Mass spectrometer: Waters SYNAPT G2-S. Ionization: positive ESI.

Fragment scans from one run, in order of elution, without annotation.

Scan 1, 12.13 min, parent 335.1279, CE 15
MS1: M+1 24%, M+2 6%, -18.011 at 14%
m/z          Int.
=========================
321.001      68.74
294.183      33.32
287.007      52.06
284.812      43.72
264.747      62.49
248.201      35.40
247.109      41.66
243.082      77.04
203.949      64.55
196.161      100.00
187.920      34.77
185.856      77.04
185.086      31.25
185.004      58.30
173.005      43.36
161.077      33.32
144.973      37.47
137.051      60.40
133.061      33.32
120.865      97.91
108.987      56.25
95.884       41.66
87.871       35.40
86.945       35.40
58.059       30.43

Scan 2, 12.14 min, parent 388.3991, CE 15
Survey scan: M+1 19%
m/z          Int.
=========================
388.394      100.00
381.987      15.04
373.391      33.33
341.345      28.76
328.157      14.38
321.078      19.62
313.800      15.04
298.336      11.11
296.333      85.10
282.827      12.42
255.227      15.04
255.110      16.99
249.009      57.51
248.257      20.92
240.111      29.41
228.798      20.92
221.223      11.11
221.077      12.42
203.082      20.27
179.027      11.11
176.989      22.22
165.999      18.30
165.885      17.64
157.076      13.07
149.017      30.07
134.042      11.63
130.863      33.33
91.048       45.10

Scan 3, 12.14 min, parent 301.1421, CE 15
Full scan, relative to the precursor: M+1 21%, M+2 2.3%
m/z          Int.
=========================
301.142      100.00
294.746      36.23
273.057      28.98
272.056      23.19
247.053      27.54
230.873      21.74
226.075      28.98
217.137      31.88
188.008      55.08
179.092      34.79
155.877      42.04
153.123      56.54
150.963      30.44
145.095      21.74
145.021      33.33
132.862      20.29
132.077      56.54
130.059      30.44
128.868      59.42
113.955      26.98
95.040       56.54
79.063       21.74
79.049       25.85

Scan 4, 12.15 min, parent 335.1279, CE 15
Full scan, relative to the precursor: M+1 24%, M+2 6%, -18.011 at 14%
m/z          Int.
=========================
335.127      100.00
321.318      59.57
321.144      48.29
307.123      53.12
289.102      59.57
238.895      93.36
237.004      27.37
215.052      25.76
198.087      28.98
194.998      28.98
193.097      30.59
162.858      25.76

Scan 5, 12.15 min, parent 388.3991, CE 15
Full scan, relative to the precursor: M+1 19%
m/z          Int.
=========================
388.402      100.00
351.402      23.46
346.197      6.90
315.179      14.27
310.807      9.66
296.333      69.48
280.987      22.55
269.243      9.66
259.046      17.94
245.226      9.20
244.015      8.28
208.989      12.43
199.789      6.44
195.021      16.56
187.093      7.82
181.021      7.73
179.031      35.42
168.864      13.34
136.113      7.36
105.013      14.72
91.048       8.28

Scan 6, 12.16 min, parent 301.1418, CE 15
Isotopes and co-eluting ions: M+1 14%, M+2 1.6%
m/z          Int.
=========================
301.145      100.00
283.302      34.01
278.300      32.98
275.798      49.49
267.181      45.36
259.323      35.06
259.088      30.93
258.814      35.06
250.944      40.21
244.043      41.24
220.868      43.31
208.071      50.54
197.194      32.98
184.801      30.93
179.160      39.18
153.167      75.24
146.998      34.01
145.154      35.06
144.826      30.93
134.943      49.49
112.893      37.11
110.138      35.06
106.888      34.01
94.041       29.91
93.983       35.06
83.018       41.24
77.039       37.11
63.001       40.21

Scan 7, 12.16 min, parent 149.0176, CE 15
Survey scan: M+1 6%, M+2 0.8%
m/z          Int.
=========================
121.022      35.55
109.547      37.77
108.182      33.33
93.053       39.99
93.024       100.00
87.163       95.56
83.532       44.43
63.597       35.55
51.825       75.54

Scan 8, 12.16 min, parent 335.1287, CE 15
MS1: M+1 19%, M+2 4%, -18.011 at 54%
m/z          Int.
=========================
335.129      100.00
308.173      22.67
308.141      39.99
298.335      29.32
267.199      32.01
254.876      30.66
252.852      32.01
244.801      33.33
243.087      39.99
240.794      39.99
234.086      18.66
224.030      20.00
211.865      32.01
209.160      29.32
194.104      36.01
182.132      30.66
181.145      25.34
180.068      21.34
168.001      49.34
167.003      25.34
159.113      34.64
135.108      24.00
135.092      21.34
125.981      28.00
124.983      30.66

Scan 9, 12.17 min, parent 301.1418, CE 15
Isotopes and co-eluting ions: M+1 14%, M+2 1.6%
m/z          Int.
=========================
301.139      100.00
286.218      13.12
265.122      17.81
251.088      15.93
238.039      14.06
227.067      20.62
217.108      23.43
200.906      47.80
191.138      24.37
184.028      25.32
178.072      25.32
172.853      14.06
166.064      25.32
164.095      29.05
157.059      14.99
156.076      47.80
154.111      20.62

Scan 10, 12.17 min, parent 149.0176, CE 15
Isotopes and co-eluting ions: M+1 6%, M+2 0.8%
m/z          Int.
=========================
149.020      88.29
134.067      69.23
110.050      96.19
97.887       67.81
93.062       100.00
91.045       92.32
81.038       61.55
65.030       57.63

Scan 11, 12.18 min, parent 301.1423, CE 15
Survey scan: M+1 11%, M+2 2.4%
m/z          Int.
=========================
301.141      100.00
295.778      47.34
289.799      13.83
281.143      21.81
278.243      30.32
267.743      38.31
262.055      15.43
256.099      17.55
255.985      19.68
244.839      18.09
215.111      20.21
212.234      42.55
209.964      13.83
208.021      16.49
205.873      27.12
197.978      18.09
184.909      13.83
178.998      19.15
159.848      13.29
157.085      17.02
154.828      15.43
131.962      29.25
128.863      13.29
127.050      20.74
102.853      22.34
102.019      16.49
100.949      16.43
74.980       13.29

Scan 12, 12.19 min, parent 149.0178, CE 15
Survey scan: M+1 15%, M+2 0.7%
m/z          Int.
=========================
149.019      100.00
149.015      29.10
123.059      84.96
121.105      32.40
121.023      27.25
112.128      41.21
91.046       81.49
89.104       43.12
52.038       60.69

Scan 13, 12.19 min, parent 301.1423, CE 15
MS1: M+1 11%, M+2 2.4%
m/z          Int.
=========================
301.142      100.00
288.925      10.10
286.220      38.38
246.119      9.09
241.159      13.13
239.074      9.59
232.872      12.62
217.096      7.57
198.091      19.70
189.133      8.08
189.115      9.09
143.994      15.15
135.085      8.59
131.959      7.57
113.123      14.12
105.061      13.64
91.046       12.62

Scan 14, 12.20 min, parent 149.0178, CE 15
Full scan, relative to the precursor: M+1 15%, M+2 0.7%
m/z          Int.
=========================
149.019      43.75
132.059      31.25
132.049      35.42
131.039      31.25
112.079      47.49
111.075      43.07
93.029       100.00

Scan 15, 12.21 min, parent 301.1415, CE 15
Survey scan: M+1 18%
m/z          Int.
=========================
301.141      100.00
296.232      45.48
294.971      22.35
290.023      26.98
275.225      21.58
269.204      30.05
267.200      22.35
258.717      28.52
229.099      23.89
222.865      21.58
218.056      20.81
215.756      24.66
191.819      22.35
189.115      54.74
186.091      39.31
182.876      25.44
172.904      26.20
171.112      40.09
167.950      23.89
167.049      38.53
154.071      25.44
141.065      21.58
132.927      35.45
106.958      21.58
106.132      24.66
105.062      26.20
90.120       33.91
75.908       28.52

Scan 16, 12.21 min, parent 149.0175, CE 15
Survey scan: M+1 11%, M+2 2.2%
m/z          Int.
=========================
149.015      44.19
123.085      25.59
122.986      19.38
122.027      16.28
121.023      100.00
121.016      13.18
111.075      14.73
108.051      21.70
96.895       12.40
93.028       14.73
88.045       20.15
75.020       13.18
65.031       12.40

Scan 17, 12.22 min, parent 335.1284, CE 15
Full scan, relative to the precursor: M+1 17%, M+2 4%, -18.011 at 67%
m/z          Int.
=========================
335.129      100.00
319.201      35.69
306.134      46.85
296.174      44.60
293.205      42.38
275.191      33.47
252.856      42.38
245.117      80.32
235.113      95.95
226.912      49.07
224.880      64.70
209.008      51.32
201.040      71.39
196.033      40.16
195.909      37.92
153.049      89.26
122.984      78.08

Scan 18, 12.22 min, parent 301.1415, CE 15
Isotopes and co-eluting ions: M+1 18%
m/z          Int.
=========================
301.143      100.00
258.086      29.57
258.044      11.32
229.099      12.59
219.051      15.10
217.115      13.21
215.126      15.09
211.137      27.05
181.121      36.47
171.095      9.44
133.031      9.44
130.126      19.49
128.058      16.36
110.105      11.95
89.904       9.44

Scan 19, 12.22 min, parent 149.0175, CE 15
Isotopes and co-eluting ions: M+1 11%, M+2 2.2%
m/z          Int.
=========================
149.021      28.56
132.052      34.69
121.024      100.00
105.038      65.28
93.027       30.62

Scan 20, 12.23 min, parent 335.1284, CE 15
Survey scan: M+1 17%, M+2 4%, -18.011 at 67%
m/z          Int.
=========================
324.114      34.05
320.166      76.62
303.303      63.84
290.007      91.48
268.980      42.55
263.091      40.42
240.057      31.92
224.232      53.19
185.187      55.32
177.149      46.81
168.026      53.19
161.866      44.44
128.055      34.05
121.946      55.32
111.038      100.00
91.044       34.05

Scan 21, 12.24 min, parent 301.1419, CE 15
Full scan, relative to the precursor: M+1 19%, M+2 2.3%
m/z          Int.
=========================
301.141      100.00
295.848      94.14
287.766      52.93
271.058      70.61
261.892      45.09
236.769      88.23
233.106      47.07
232.040      56.88
219.191      68.60
218.272      98.05
203.140      84.33
176.042      47.07
175.897      50.98
172.854      47.07
168.995      56.88
162.907      49.02
157.914      52.93
151.813      50.98
143.992      50.98
140.990      45.09
133.116      52.93
133.045      54.88
131.996      62.74
127.067      49.02
114.872      56.88
92.044       66.65
70.993       72.27
56.023       45.09

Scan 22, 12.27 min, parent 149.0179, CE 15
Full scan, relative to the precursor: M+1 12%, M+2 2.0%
m/z          Int.
=========================
110.065      100.00
93.024       41.43
82.053       42.85
81.063       72.85

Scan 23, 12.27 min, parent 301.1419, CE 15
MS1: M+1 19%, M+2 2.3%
m/z          Int.
=========================
284.055      75.00
260.149      35.72
256.904      26.78
244.156      44.65
240.053      42.85
232.075      26.78
230.057      26.78
226.082      26.78
219.879      30.35
216.105      33.94
215.141      46.44
201.974      37.50
184.013      42.85
181.092      28.56
180.835      33.94
179.088      37.50
178.131      39.28
172.855      39.28
153.063      50.00
147.036      26.78
136.081      28.56
135.050      60.69
128.864      42.85
119.080      50.00
113.031      100.00
71.010       50.00

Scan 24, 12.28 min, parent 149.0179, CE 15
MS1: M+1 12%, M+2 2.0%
m/z          Int.
=========================
135.074      79.25
121.020      26.42
110.064      62.26
99.059       43.41
66.026       100.00

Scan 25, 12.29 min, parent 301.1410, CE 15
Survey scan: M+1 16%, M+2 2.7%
m/z          Int.
=========================
299.242      18.66
263.060      25.34
241.302      43.99
240.130      34.67
239.128      36.01
217.102      25.34
215.114      25.34
209.132      100.00
188.872      61.33
185.039      75.98
175.054      32.01
172.860      77.34
166.976      21.34
161.041      79.98
158.861      18.66
157.096      56.01
153.986      18.66
149.126      34.67
131.952      52.00
128.981      28.00
128.865      28.00
116.968      28.00

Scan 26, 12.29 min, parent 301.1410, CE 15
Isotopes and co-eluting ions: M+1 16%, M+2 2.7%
m/z          Int.
=========================
283.075      30.76
281.032      100.00
272.049      70.75
257.187      72.31
245.064      21.53
232.127      21.53
225.110      63.09
219.116      39.99
217.101      96.92
200.079      21.53
196.049      53.86
190.927      24.61
177.120      30.76
160.991      30.66
160.118      41.53
158.865      39.99
148.931      23.07
146.001      43.07
143.984      23.07
135.025      38.45
132.860      23.07
127.860      33.84
126.873      44.21
119.082      49.22
114.867      46.14
110.076      21.53
95.082       49.22
91.047       90.77

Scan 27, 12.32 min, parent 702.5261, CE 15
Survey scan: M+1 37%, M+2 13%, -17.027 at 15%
m/z          Int.
=========================
702.523      26.22
591.613      2.04
579.381      2.62
539.215      2.81
479.022      2.57
389.290      4.07
313.209      2.18
229.203      3.73
228.201      12.35
227.198      100.00
96.085       2.04

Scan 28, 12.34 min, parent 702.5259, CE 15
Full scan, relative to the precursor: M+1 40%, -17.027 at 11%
m/z          Int.
=========================
702.526      13.40
693.737      2.53
687.516      2.11
686.508      3.60
685.507      8.14
685.484      3.75
581.239      2.37
564.232      3.53
450.447      2.32
423.256      4.37
359.284      3.16
324.836      2.64
305.265      2.37
229.208      3.00
228.201      20.87
227.197      100.00
227.176      3.00
175.193      2.11
133.080      4.37

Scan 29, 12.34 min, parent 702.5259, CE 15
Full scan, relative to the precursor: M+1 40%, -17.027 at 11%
m/z          Int.
=========================
702.529      18.48
685.493      6.43
563.980      6.08
515.239      2.56
481.210      3.64
228.202      11.65
227.197      100.00
214.769      3.52
177.109      2.10
133.082      4.01

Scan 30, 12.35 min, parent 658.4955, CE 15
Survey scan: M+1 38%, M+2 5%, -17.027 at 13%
m/z          Int.
=========================
658.494      20.70
652.257      2.69
647.257      4.92
642.460      2.98
642.450      2.62
641.480      7.79
641.467      7.47
636.010      4.51
614.276      2.38
562.761      2.89
556.815      2.28
503.250      2.38
446.472      2.38
437.344      2.64
367.989      2.49
320.843      3.35
266.049      2.50
241.958      3.65
234.891      2.54
229.201      2.81
228.201      30.13
227.199      100.00
216.196      2.18
216.016      4.72
159.191      2.94
152.999      2.23
134.061      2.84
89.053       6.24

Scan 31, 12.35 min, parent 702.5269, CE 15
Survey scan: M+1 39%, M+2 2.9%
m/z          Int.
=========================
702.526      15.91
685.508      4.14
685.494      4.83
496.127      2.28
445.184      2.81
228.200      8.15
227.197      100.00
191.180      3.30
133.077      4.90
73.022       2.71

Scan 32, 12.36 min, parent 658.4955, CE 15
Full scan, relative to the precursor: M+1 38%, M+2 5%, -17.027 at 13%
m/z          Int.
=========================
658.497      14.29
641.464      9.55
228.201      13.89
227.198      100.00
133.079      3.03
124.968      3.03
89.053       3.54

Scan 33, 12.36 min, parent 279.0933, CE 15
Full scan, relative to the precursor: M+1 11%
m/z          Int.
=========================
279.096      65.28
250.042      2.44
226.042      2.90
213.889      4.59
202.049      2.17
202.042      5.97
201.136      2.34
201.043      100.00
199.032      3.00
195.980      3.28
184.038      3.28
184.031      2.70
183.030      3.09
173.047      28.44
172.859      3.00
171.034      3.46
157.971      2.06
154.071      6.56
152.989      2.25
149.867      2.90
149.102      2.53
131.958      4.12
129.063      3.74
128.057      2.62
122.991      3.65
122.067      3.37
107.078      2.90

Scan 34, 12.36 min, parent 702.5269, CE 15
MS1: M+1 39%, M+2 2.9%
m/z          Int.
=========================
702.523      26.07
686.507      2.73
685.497      2.46
667.477      2.05
666.560      3.21
581.121      4.09
468.005      2.11
271.223      2.18
229.202      4.57
228.203      16.15
227.280      2.18
227.198      100.00
117.084      3.34

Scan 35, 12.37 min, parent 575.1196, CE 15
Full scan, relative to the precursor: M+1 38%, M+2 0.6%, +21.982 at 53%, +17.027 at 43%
m/z          Int.
=========================
575.119      100.00
557.502      2.66
499.084      5.31
498.895      3.11
481.079      4.32
481.067      6.80
420.117      4.16
419.114      6.65
397.800      5.86
362.311      4.36
343.074      5.07
325.917      3.01
298.058      2.96
282.155      2.91
253.945      2.61
251.046      4.06
248.024      2.76
231.021      3.94
228.091      3.61
217.100      2.66
203.021      2.56
190.838      2.66
187.093      2.71
152.053      3.29
151.050      4.06
93.028       2.86
77.885       4.56
52.033       5.46

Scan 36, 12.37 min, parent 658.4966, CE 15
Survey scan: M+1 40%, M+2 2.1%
m/z          Int.
=========================
658.501      14.66
658.489      5.47
641.470      8.81
545.045      2.11
534.266      2.23
414.180      2.02
405.793      4.09
315.242      2.02
288.090      2.57
229.207      2.28
228.201      24.87
227.198      100.00
133.081      2.53

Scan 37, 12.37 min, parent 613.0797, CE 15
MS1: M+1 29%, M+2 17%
m/z          Int.
=========================
613.078      29.03
597.443      7.02
570.922      2.11
228.200      12.74
227.198      100.00
133.974      2.22

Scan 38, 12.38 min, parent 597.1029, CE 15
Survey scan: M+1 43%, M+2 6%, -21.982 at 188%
m/z          Int.
=========================
597.103      100.00
590.361      4.70
589.414      2.48
569.266      1.91
568.132      0.76
561.885      1.18
558.757      2.48
539.609      1.18
532.181      0.84
521.786      1.30
518.082      2.02
483.458      0.96
479.283      1.57
465.320      0.76
449.113      1.57
428.347      1.18
403.127      1.95
329.160      0.76
323.111      0.76
297.284      0.76
273.736      1.57
238.105      1.18
229.199      2.75
228.204      1.57
227.198      15.25
192.099      0.92
184.984      0.69
115.068      1.61

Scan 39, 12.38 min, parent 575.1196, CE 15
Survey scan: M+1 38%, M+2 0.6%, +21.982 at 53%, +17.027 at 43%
m/z          Int.
=========================
575.120      100.00
482.071      2.70
481.071      16.32
420.112      1.88
419.119      2.25
419.112      3.01
419.103      2.20
405.033      4.00
393.893      2.07
388.023      2.37
375.208      2.37
325.062      3.56
310.987      2.40
307.049      2.80
298.975      1.69
286.143      1.84
261.049      1.99
251.048      6.43
230.113      2.07
228.091      1.73
226.077      3.87
217.098      2.46
216.024      1.65
215.024      5.00
189.004      2.03
168.052      3.46
153.066      1.43
152.053      1.46

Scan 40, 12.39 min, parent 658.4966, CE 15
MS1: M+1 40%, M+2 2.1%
m/z          Int.
=========================
658.496      20.92
649.526      2.31
642.467      2.93
641.463      5.48
622.068      2.98
442.293      2.47
350.950      2.21
308.303      2.01
228.202      21.44
227.198      100.00
214.111      2.01

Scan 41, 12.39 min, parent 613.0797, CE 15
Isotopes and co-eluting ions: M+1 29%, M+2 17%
m/z          Int.
=========================
613.073      23.39
239.289      2.55
228.202      7.58
227.197      100.00

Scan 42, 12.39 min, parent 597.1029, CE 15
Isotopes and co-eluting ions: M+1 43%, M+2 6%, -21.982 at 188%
m/z          Int.
=========================
597.101      100.00
580.621      2.62
568.646      2.15
553.441      1.51
551.108      2.38
535.637      6.12
526.173      2.23
502.757      1.27
487.935      1.51
470.345      2.15
466.331      1.51
436.228      2.62
427.032      1.83
312.951      2.62
311.016      1.27
280.088      1.43
269.227      1.83
262.986      1.51
246.858      2.07
228.203      2.23
227.197      41.21
193.135      1.27
163.046      1.83
138.050      1.67
111.073      2.15
95.081       3.89
89.054       3.10
84.037       3.74

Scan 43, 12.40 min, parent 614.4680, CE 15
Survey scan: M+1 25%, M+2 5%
m/z          Int.
=========================
614.473      8.75
599.452      2.29
598.444      3.56
597.429      2.33
575.122      6.20
528.748      2.54
510.869      2.06
276.704      2.02
228.202      15.99
228.197      6.77
227.198      100.00
150.098      3.32

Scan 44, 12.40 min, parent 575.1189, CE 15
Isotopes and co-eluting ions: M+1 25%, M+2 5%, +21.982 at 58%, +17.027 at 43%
m/z          Int.
=========================
575.118      100.00
561.199      4.17
543.353      3.25
499.084      6.53
489.230      5.30
486.682      4.07
448.122      3.69
419.658      4.92
419.107      15.71
389.987      3.41
385.103      4.07
325.068      3.61
310.989      4.54
309.067      3.12
303.118      3.22
281.036      3.98
275.058      3.60
268.734      4.17
259.225      3.31
231.022      9.24
231.015      5.11
215.023      5.21
185.076      3.41
170.067      3.31
169.062      6.18
169.057      3.85
153.071      3.98
106.969      3.22

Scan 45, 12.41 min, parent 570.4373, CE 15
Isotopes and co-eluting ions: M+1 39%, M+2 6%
m/z          Int.
=========================
570.438      2.10
553.415      2.42
325.214      3.67
229.200      2.95
228.202      16.03
227.198      100.00
133.080      3.26

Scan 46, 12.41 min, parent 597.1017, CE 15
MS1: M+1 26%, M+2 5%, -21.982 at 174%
m/z          Int.
=========================
597.104      100.00
593.883      2.96
588.232      4.86
587.273      3.06
574.221      2.32
560.305      2.85
548.203      2.11
525.490      3.80
505.501      1.79
503.378      4.22
460.701      2.75
456.307      3.27
450.418      2.01
418.389      4.64
359.288      2.64
351.235      1.58
326.001      1.58
311.301      1.90
276.818      3.17
247.003      3.06
233.029      1.69
228.200      2.53
227.197      13.51
227.050      4.86
188.013      2.11
184.879      1.58
157.077      4.43
108.959      2.22

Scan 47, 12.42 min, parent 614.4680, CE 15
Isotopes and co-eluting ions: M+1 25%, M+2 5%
m/z          Int.
=========================
614.466      17.69
597.445      9.69
597.414      2.51
575.117      9.78
509.309      2.04
484.789      2.69
481.062      3.68
472.230      2.10
427.858      2.16
404.245      2.63
334.243      2.33
319.119      3.27
228.202      15.42
227.199      100.00
169.060      2.10
167.990      2.22
157.006      2.45
117.084      2.33

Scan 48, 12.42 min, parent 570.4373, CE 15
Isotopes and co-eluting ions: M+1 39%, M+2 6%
m/z          Int.
=========================
570.444      4.40
553.405      3.83
228.201      10.27
227.198      100.00
102.060      2.20

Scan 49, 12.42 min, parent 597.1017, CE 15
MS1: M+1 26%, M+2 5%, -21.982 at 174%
m/z          Int.
=========================
597.103      100.00
588.370      3.24
581.394      3.59
572.766      8.11
570.800      4.17
569.310      1.85
520.153      4.75
511.150      1.97
510.322      3.36
448.775      3.24
435.102      2.20
407.759      2.08
382.064      2.31
368.341      4.63
357.231      5.90
340.089      1.85
316.158      2.66
293.966      2.08
229.203      2.20
227.198      35.42
227.111      2.78
213.142      2.43
177.103      1.74
167.839      1.85
164.116      5.67
147.107      2.31
125.088      5.90
114.023      2.08

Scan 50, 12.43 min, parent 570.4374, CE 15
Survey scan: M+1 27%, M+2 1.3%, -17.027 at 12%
m/z          Int.
=========================
570.432      4.95
553.418      3.48
553.407      4.75
489.902      3.39
458.345      2.49
457.344      3.56
390.995      2.08
359.285      2.58
356.765      3.32
228.201      15.69
227.199      100.00
148.003      4.01
133.079      4.60
95.079       3.15
85.093       2.11

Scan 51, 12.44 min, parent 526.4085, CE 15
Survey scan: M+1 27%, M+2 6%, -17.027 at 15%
m/z          Int.
=========================
510.389      3.62
404.348      2.12
228.200      17.33
227.199      100.00
163.035      2.08
